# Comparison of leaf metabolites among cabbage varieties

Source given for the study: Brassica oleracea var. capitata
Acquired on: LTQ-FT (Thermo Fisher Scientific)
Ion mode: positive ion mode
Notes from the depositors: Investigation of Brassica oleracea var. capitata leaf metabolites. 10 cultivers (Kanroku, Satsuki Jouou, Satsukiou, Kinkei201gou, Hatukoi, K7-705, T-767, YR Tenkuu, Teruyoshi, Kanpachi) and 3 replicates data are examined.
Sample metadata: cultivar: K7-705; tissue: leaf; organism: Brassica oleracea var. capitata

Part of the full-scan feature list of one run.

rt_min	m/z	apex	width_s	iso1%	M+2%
1.98	269.948	4.5e4	7	-	-
1.98	570.326	4.3e4	10	109	-
1.98	1080.555	3.5e4	8	-	-
1.98	1080.889	3.4e4	13	-	-
1.98	640.287	3.4e4	8	-	-
1.98	1102.621	3.3e4	8	-	-
1.98	829.389	2.9e4	11	-	-
1.98	608.266	2.7e4	8	-	-
1.98	1495.740	2.6e4	14	-	-
1.98	826.411	2.4e4	23	-	-
1.98	223.571	2.4e4	10	-	-
1.98	1124.533	1.5e4	11	-	-
1.98	1336.879	1.5e4	10	-	-
1.98	1123.531	1.2e4	29	-	-
2.00	545.944	3.7e4	7	69	-
2.00	579.271	3.3e4	11	-	-
2.00	265.952	3.2e4	14	-	-
2.00	626.344	3.2e4	10	-	-
2.00	818.396	3.0e4	10	124	-
2.00	818.369	3.0e4	8	83	-
2.00	1123.720	3.0e4	58	47	-
2.00	657.266	2.6e4	13	-	-
2.00	1124.613	2.2e4	16	-	-
2.00	378.025	2.0e4	8	-	-
2.00	1122.549	1.6e4	19	-	-
2.00	236.178	1.6e4	10	-	-
2.00	809.408	1.3e4	8	-	-
2.00	1114.523	9.9e3	26	-	-
2.04	821.409	2.6e4	11	-	-
2.04	309.986	2.4e4	21	-	-
2.04	308.977	2.3e4	5	-	-
2.04	540.622	2.0e4	10	-	-
2.04	613.276	1.9e4	11	-	-
2.04	810.477	1.9e4	11	-	-
2.04	1101.558	1.7e4	11	98	-
2.04	810.826	1.6e4	8	-	-
2.04	818.436	1.2e4	27	-	-
2.04	265.957	1.2e4	27	-	-
2.04	235.174	1.0e4	26	-	-
2.04	1217.467	9.5e3	14	-	-
2.04	1369.758	9.2e3	13	-	-
2.07	312.000	3.0e4	14	-	-
2.07	609.219	1.6e4	17	-	-
2.07	1218.521	9.4e3	14	-	-
2.09	377.035	6.9e3	14	-	-
2.11	609.200	6.8e3	10	-	-
2.11	1103.639	6.4e3	27	-	-
2.14	610.273	4.6e4	11	-	-
2.14	821.911	1.6e4	22	-	-
2.14	818.877	9.2e3	17	-	-
2.14	1119.652	6.5e3	10	-	-
2.16	1080.222	1.4e4	11	-	-
2.16	1361.717	1.2e4	10	-	-
2.19	609.208	1.3e4	20	-	-
2.19	810.803	1.1e4	17	-	-
2.19	1125.549	7.6e3	19	-	-
2.19	1125.618	7.2e3	26	-	-
2.19	625.255	6.7e3	25	-	-
2.21	267.954	7.5e3	32	-	-
2.24	313.992	2.9e4	16	-	-
2.24	269.948	2.7e4	16	-	-
2.24	610.241	2.4e4	24	-	-
2.24	812.923	1.6e4	13	-	-
2.24	1081.227	1.6e4	14	-	-
2.24	810.981	1.6e4	25	-	-
2.24	829.392	1.5e4	16	-	-
2.24	1361.217	1.3e4	16	-	-
2.24	540.932	1.2e4	10	-	-
2.24	1336.877	1.0e4	34	-	-
2.24	1361.165	1.0e4	17	-	-
2.24	553.262	1.0e4	13	-	-
2.24	1361.328	1.0e4	10	-	-
2.24	1116.562	9.7e3	13	-	-
2.24	1125.656	8.1e3	13	-	-
2.24	810.286	7.0e3	13	-	-
2.24	819.369	6.6e3	10	-	-
2.28	380.034	3.6e4	12	-	-
2.28	311.999	2.8e4	11	-	-
2.28	1116.062	1.6e4	28	-	-
2.30	1102.618	1.1e4	12	-	-
2.33	265.952	1.3e4	13	-	-
2.33	1335.881	8.3e3	23	-	-
2.33	1123.054	6.3e3	14	-	-
2.35	310.004	1.8e4	18	-	-
2.35	609.229	1.3e4	21	-	-
2.40	235.183	3.0e4	8	-	-
2.52	310.997	8.8e3	20	-	-
2.58	235.183	4.1e4	6	-	-
2.58	312.998	3.3e4	27	-	-
2.58	812.423	3.1e4	6	-	-
2.58	307.989	1.8e4	6	-	-
2.58	269.948	1.7e4	11	-	-
2.58	309.986	1.5e4	6	-	-
2.58	267.953	8.8e3	10	-	-
2.58	642.275	8.4e3	10	-	-
2.76	265.954	1.8e4	9	-	-
2.89	311.002	2.4e4	8	-	-
2.97	267.951	2.0e4	8	-	-
3.02	380.032	1.4e4	49	20	-
3.05	311.002	3.1e4	13	-	-
